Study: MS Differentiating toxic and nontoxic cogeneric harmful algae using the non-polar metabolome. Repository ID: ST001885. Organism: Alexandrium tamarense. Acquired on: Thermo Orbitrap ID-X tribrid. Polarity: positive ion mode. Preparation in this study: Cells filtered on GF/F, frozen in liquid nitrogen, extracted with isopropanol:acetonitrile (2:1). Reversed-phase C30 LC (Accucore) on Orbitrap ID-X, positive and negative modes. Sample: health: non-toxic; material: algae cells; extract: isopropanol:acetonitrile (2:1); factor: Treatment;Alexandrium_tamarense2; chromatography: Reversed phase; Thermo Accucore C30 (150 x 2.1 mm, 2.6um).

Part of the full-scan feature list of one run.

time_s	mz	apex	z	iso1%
117	470.420	1.1e6	1	28
117	486.379	9.3e5	1	38
117	510.452	8.8e5	1	47
117	372.347	7.4e5	-	-
118	456.368	4.3e6	1	26
118	470.384	2.9e6	1	28
118	369.264	1.5e6	1	26
118	365.269	1.1e6	1	19
118	540.462	8.6e5	1	43
118	472.400	7.8e5	-	-
118	419.313	7.2e5	1	25
118	612.483	6.4e5	-	-
118	391.246	5.9e5	-	-
119	337.237	1.9e6	1	20
119	325.358	1.8e6	1	21
119	505.393	1.5e6	-	-
119	386.290	1.4e6	1	24
119	384.347	1.3e6	-	-
119	498.415	1.2e6	1	38
119	458.384	8.2e5	-	-
119	305.211	6.4e5	-	-
119	440.410	5.9e5	1	35
119	500.431	5.9e5	1	34
119	572.452	5.8e5	-	-
119	357.242	8.6e5	-	-
119	402.300	7.9e5	-	-
120	840.478	1.5e6	1	49
120	493.476	5.9e5	-	-
121	1001.722	4.5e6	1	49
121	173.448	7.8e5	-	-
121	571.342	6.2e5	-	-
122	648.891	4.8e6	1	15
122	1278.745	3.8e6	1	119
122	535.321	2.5e6	1	31
122	630.379	1.5e6	1	46
122	570.358	1.4e6	1	31
122	173.448	6.7e5	-	-
122	963.567	3.8e6	2	175
122	311.294	2.8e6	1	21
122	377.236	8.2e5	-	-
122	776.573	6.8e5	-	-
122	728.425	6.3e5	-	-
123	570.458	1.2e6	1	35
123	574.395	1.1e6	1	52
123	732.547	9.4e5	-	-
123	614.484	7.6e5	1	31
123	1306.776	6.1e5	1	92
124	644.494	1.5e6	1	38
124	688.521	1.3e6	1	41
124	526.431	1.2e6	1	31
124	450.321	1.1e6	-	-
124	470.384	1.0e6	-	-
124	438.379	9.8e5	-	-
124	482.405	9.3e5	1	44
124	395.316	6.7e5	-	-
124	430.389	6.3e5	-	-
124	356.352	5.8e5	-	-
125	718.468	1.6e6	-	-
125	600.468	1.5e6	1	44
125	309.242	9.5e5	1	23
125	349.237	8.2e5	-	-
125	588.411	7.9e5	-	-
125	607.183	3.1e6	1	44
125	656.235	2.4e6	1	37
125	516.389	2.4e6	1	35
125	556.442	1.6e6	1	32
125	512.431	1.2e6	-	-
125	391.263	1.2e6	-	-
125	530.405	8.9e5	1	38
125	425.290	7.8e5	-	-
125	454.389	7.0e5	1	34
126	512.416	1.6e6	1	26
126	587.321	1.5e6	1	37
126	410.257	1.2e6	-	-
126	671.272	9.9e5	1	41
126	661.191	7.9e5	1	46
126	438.288	6.3e5	-	-
126	444.368	6.3e5	-	-
126	507.329	6.2e5	-	-
126	746.520	4.4e6	1	46
126	701.246	1.6e6	1	50
126	415.212	1.6e6	1	18
126	414.358	1.4e6	1	27
126	484.400	1.1e6	-	-
126	379.321	8.0e5	-	-
126	626.426	7.7e5	-	-
126	532.384	6.8e5	-	-
126	467.373	5.9e5	-	-
127	735.498	3.1e6	1	43
127	635.467	2.9e6	1	34
127	653.477	2.0e6	-	-
127	468.389	1.8e6	1	29
127	641.188	1.7e6	1	45
127	630.511	1.6e6	-	-
127	648.522	1.3e6	-	-
127	391.282	1.1e6	-	-
127	489.355	8.5e5	-	-
127	369.300	8.4e5	-	-
127	473.345	7.4e5	-	-
127	734.502	7.3e5	-	-
127	433.274	6.9e5	-	-
127	760.536	6.1e5	-	-
127	463.339	6.1e5	-	-
127	652.480	5.9e5	-	-
127	730.543	1.6e6	1	62
127	641.225	1.2e6	1	47
127	429.319	9.5e5	-	-
128	701.282	2.5e6	1	42
128	424.363	1.4e6	1	23
128	426.394	1.3e6	1	26
128	548.301	9.4e5	1	48
128	570.436	7.4e5	-	-
129	381.336	3.3e6	1	27
129	618.379	1.2e6	1	42
129	398.363	1.1e6	1	32
129	482.457	1.1e6	-	-
129	774.515	1.0e6	1	52
129	531.274	1.0e6	1	22
129	774.558	9.7e5	-	-
129	380.337	8.9e5	-	-
129	748.553	8.3e5	1	58
129	568.457	6.8e5	-	-
129	664.361	6.7e5	-	-
129	363.311	6.1e5	-	-
129	640.442	5.0e6	1	41
129	870.573	3.1e6	1	55
129	686.505	2.8e6	1	35
129	830.574	2.2e6	1	57
129	853.540	1.9e6	1	65
129	730.531	1.6e6	1	31
129	834.533	1.2e6	-	-
129	446.307	1.1e6	-	-
129	829.578	7.3e5	-	-
129	319.284	6.9e5	-	-
129	441.240	6.7e5	-	-
129	847.588	6.0e5	-	-
129	547.397	5.9e5	-	-
129	866.529	5.8e5	-	-
130	848.585	2.3e6	1	49
130	1055.622	1.9e6	1	84
130	630.379	1.8e6	1	41
130	311.237	1.7e6	1	21
130	1283.701	1.6e6	1	82
130	411.347	1.3e6	1	36
130	571.342	1.0e6	1	53
130	755.521	7.8e5	1	66
130	590.351	6.5e5	-	-
130	842.542	6.4e5	-	-
130	554.442	6.3e5	-	-
130	744.505	4.0e6	1	53
130	642.479	3.6e6	1	32
130	353.305	1.8e6	1	31
130	880.509	1.7e6	1	45
130	535.321	1.6e6	1	41
130	409.331	1.0e6	-	-
130	433.329	1.0e6	-	-
130	312.363	9.2e5	-	-
130	675.401	7.3e5	-	-
130	453.394	7.2e5	-	-
130	595.342	6.3e5	-	-
131	724.410	4.7e6	1	44
131	682.363	4.4e6	1	37
131	598.453	4.4e6	1	37
131	738.426	3.2e6	1	40
131	637.306	2.0e6	1	42
131	352.321	1.0e6	1	35
131	405.298	1.0e6	-	-
131	528.426	9.3e5	1	30
131	746.563	8.0e5	1	48
131	584.452	6.1e5	-	-
131	554.426	4.7e6	1	26
131	428.373	1.6e6	-	-
131	435.395	1.0e6	-	-
131	1012.478	1.0e6	-	-
131	556.457	9.7e5	1	34
131	542.442	9.6e5	-	-
131	383.316	9.4e5	-	-
131	702.536	8.7e5	-	-
131	496.436	8.5e5	1	43
131	510.364	8.1e5	-	-
131	598.468	7.9e5	-	-
131	612.484	7.8e5	-	-
131	558.436	6.9e5	-	-
132	669.256	5.0e6	1	50
132	758.472	1.3e6	-	-
132	650.225	1.2e6	1	60
132	658.510	1.0e6	-	-
132	420.332	8.9e5	-	-
132	559.382	8.8e5	-	-
132	570.473	8.5e5	1	48
132	614.463	6.0e5	-	-
132	369.348	5.8e5	-	-
132	311.258	4.6e6	1	18
132	1217.389	2.7e6	1	98
132	516.390	2.2e6	-	-
132	510.400	1.9e6	-	-
132	353.389	1.8e6	1	28
132	980.558	1.5e6	1	58
132	640.204	1.2e6	-	-
132	844.557	9.1e5	1	43
132	515.355	6.7e5	-	-
132	623.178	6.1e5	1	46
133	868.509	3.3e6	1	48
133	466.374	2.1e6	-	-
133	570.458	1.7e6	1	24
133	356.316	1.5e6	-	-
133	615.404	1.5e6	-	-
133	614.484	1.4e6	1	25
133	498.415	1.1e6	-	-
133	584.416	1.1e6	1	43
133	482.420	1.0e6	1	34
133	510.452	1.0e6	-	-
133	433.274	1.0e6	-	-
133	279.232	9.0e5	-	-
133	471.329	8.1e5	-	-
133	538.483	7.8e5	1	42
133	626.499	7.5e5	-	-
133	468.405	7.2e5	-	-
133	423.347	7.2e5	-	-
133	369.384	7.0e5	-	-
133	582.473	6.8e5	1	40
133	339.289	6.5e5	-	-
133	465.394	6.5e5	-	-
133	552.499	6.4e5	1	58
133	592.388	6.2e5	-	-
133	654.531	6.2e5	1	44
133	614.499	6.0e5	-	-
133	640.515	5.9e5	-	-
133	351.253	3.3e6	1	27
133	484.436	3.0e6	1	36
133	456.405	2.2e6	-	-
133	367.321	1.3e6	1	29
133	389.269	1.2e6	-	-
133	412.379	1.1e6	-	-
133	454.426	9.3e5	1	34
133	452.337	8.6e5	-	-
133	528.462	8.3e5	-	-
133	422.348	7.7e5	-	-
133	596.489	6.2e5	1	43
134	526.431	1.4e6	-	-
134	430.389	1.4e6	1	30
134	1451.851	6.3e5	-	-
134	311.294	5.8e5	-	-
135	774.552	2.7e6	1	41
135	772.521	2.6e6	1	37
135	439.378	2.3e6	1	29
135	470.420	1.5e6	1	34
135	400.379	1.4e6	1	28
135	461.360	1.3e6	1	28
135	526.483	1.2e6	1	30
135	540.462	1.1e6	1	38
135	512.467	1.0e6	1	33
135	896.625	7.6e5	1	61
135	639.531	7.4e5	-	-
135	514.447	7.2e5	-	-
135	486.415	7.2e5	-	-
135	487.361	6.1e5	-	-
135	882.609	3.9e6	1	56
135	442.389	2.3e6	1	25
135	482.405	1.6e6	1	27
135	910.604	1.3e6	1	51
135	756.456	1.1e6	1	40
135	425.363	1.0e6	-	-
135	491.371	8.2e5	-	-
135	770.542	6.8e5	-	-
135	457.408	6.7e5	-	-
135	616.407	6.5e5	-	-
135	680.473	6.4e5	-	-
136	896.588	3.8e6	1	59
136	500.431	7.6e5	1	38
136	660.447	5.8e5	-	-
136	438.379	1.5e6	-	-
136	892.555	1.4e6	1	55
136	533.423	1.3e6	1	54
136	676.500	1.1e6	1	27
136	472.400	6.7e5	-	-
136	669.454	6.0e5	-	-
137	388.394	4.6e6	1	33
137	394.353	1.8e6	1	15
137	524.467	9.9e5	1	40
137	816.490	7.8e5	1	47
137	804.605	7.0e5	1	42
137	289.216	2.7e6	1	21
137	786.537	1.9e6	1	46
137	526.447	1.3e6	-	-
137	760.578	8.9e5	1	53
137	421.368	8.0e5	-	-
137	625.428	7.9e5	2	60
137	964.563	7.4e5	1	49
137	377.326	7.3e5	-	-
137	351.326	6.5e5	-	-
137	647.441	6.0e5	2	57
137	1354.868	5.8e5	1	47
138	407.436	1.9e6	1	32
138	818.505	1.8e6	1	58
138	426.394	1.0e6	-	-
138	487.795	1.0e6	2	74
138	333.300	9.7e5	-	-
138	488.794	9.2e5	-	-
138	402.300	9.2e5	-	-
138	350.326	8.7e5	-	-
138	409.368	6.0e5	-	-
138	437.363	6.0e5	-	-
138	1008.589	1.8e6	1	82
138	716.552	1.3e6	-	-
138	685.500	9.8e5	-	-
138	836.531	6.0e5	1	76
139	772.536	1.9e6	1	50
139	790.547	1.5e6	1	47
139	672.526	1.3e6	1	36
139	894.561	8.8e5	1	45
139	370.368	8.8e5	-	-
139	784.468	8.5e5	-	-
139	798.483	7.8e5	-	-
139	784.557	7.5e5	1	52
139	419.313	7.2e5	-	-
139	599.410	7.1e5	-	-
139	581.401	7.1e5	2	55
139	444.405	6.7e5	-	-
139	714.390	6.7e5	-	-
140	838.547	2.9e6	1	63
140	667.418	2.5e6	1	45
140	427.303	2.3e6	-	-
140	628.500	1.8e6	1	48
140	542.478	1.1e6	1	31
140	690.494	8.9e5	-	-
140	398.399	8.4e5	1	35
140	500.395	8.4e5	-	-
140	872.589	7.9e5	-	-
140	422.348	6.9e5	-	-
140	559.389	6.6e5	2	88
140	537.877	6.0e5	-	-
140	908.540	3.5e6	1	53
140	365.269	2.1e6	1	22
140	662.463	1.9e6	1	46
140	397.331	1.5e6	1	34
140	554.478	1.5e6	-	-
140	624.447	1.0e6	-	-
140	582.509	9.9e5	1	41
140	458.384	9.0e5	1	27
140	648.447	8.7e5	-	-
140	584.489	8.6e5	-	-
140	612.520	8.2e5	-	-
140	556.494	7.5e5	-	-
140	890.599	7.2e5	-	-
140	668.546	5.8e5	-	-
141	584.473	1.9e6	1	32
141	887.480	8.9e5	1	59
141	629.347	8.5e5	1	47
141	598.504	7.5e5	-	-
141	910.640	1.7e6	1	77
141	686.463	7.3e5	-	-
141	354.337	6.9e5	-	-
141	691.418	6.9e5	1	62
141	938.635	5.8e5	1	81
142	540.447	2.0e6	1	34
142	400.426	6.8e5	-	-
142	496.421	2.5e6	-	-
142	468.441	2.0e6	1	39
142	510.488	1.8e6	1	36
142	966.703	1.5e6	1	59
142	758.563	1.4e6	-	-
142	524.504	1.3e6	1	48
142	836.586	9.4e5	1	53
142	880.613	8.8e5	-	-
142	881.616	8.1e5	-	-
142	610.504	7.8e5	-	-
142	904.590	6.9e5	-	-
142	843.577	6.3e5	-	-
143	423.383	2.3e6	1	27
143	714.536	1.4e6	1	53
143	899.634	8.3e5	1	82
143	828.605	7.7e5	-	-
143	792.560	7.6e5	1	37
143	850.604	6.2e5	-	-
143	924.620	1.7e6	1	68
143	452.395	1.5e6	-	-
143	670.510	1.3e6	1	41
143	440.410	1.2e6	1	33
143	501.376	9.1e5	-	-
143	325.310	6.3e5	-	-
143	719.492	6.1e5	-	-
143	748.534	6.0e5	-	-
144	433.329	2.3e6	1	30
144	903.596	2.3e6	1	73
144	453.394	1.8e6	1	36
144	457.350	1.7e6	-	-
144	340.394	1.4e6	-	-
144	411.347	1.1e6	1	26
144	519.402	1.0e6	-	-
144	693.434	1.0e6	1	46
144	992.594	9.6e5	1	52
144	445.365	9.4e5	-	-
144	794.578	8.5e5	1	61
144	688.478	7.9e5	1	53
144	489.391	7.9e5	-	-
144	477.392	7.3e5	-	-
144	461.360	7.2e5	-	-
144	844.521	6.6e5	1	56
144	756.456	6.4e5	-	-
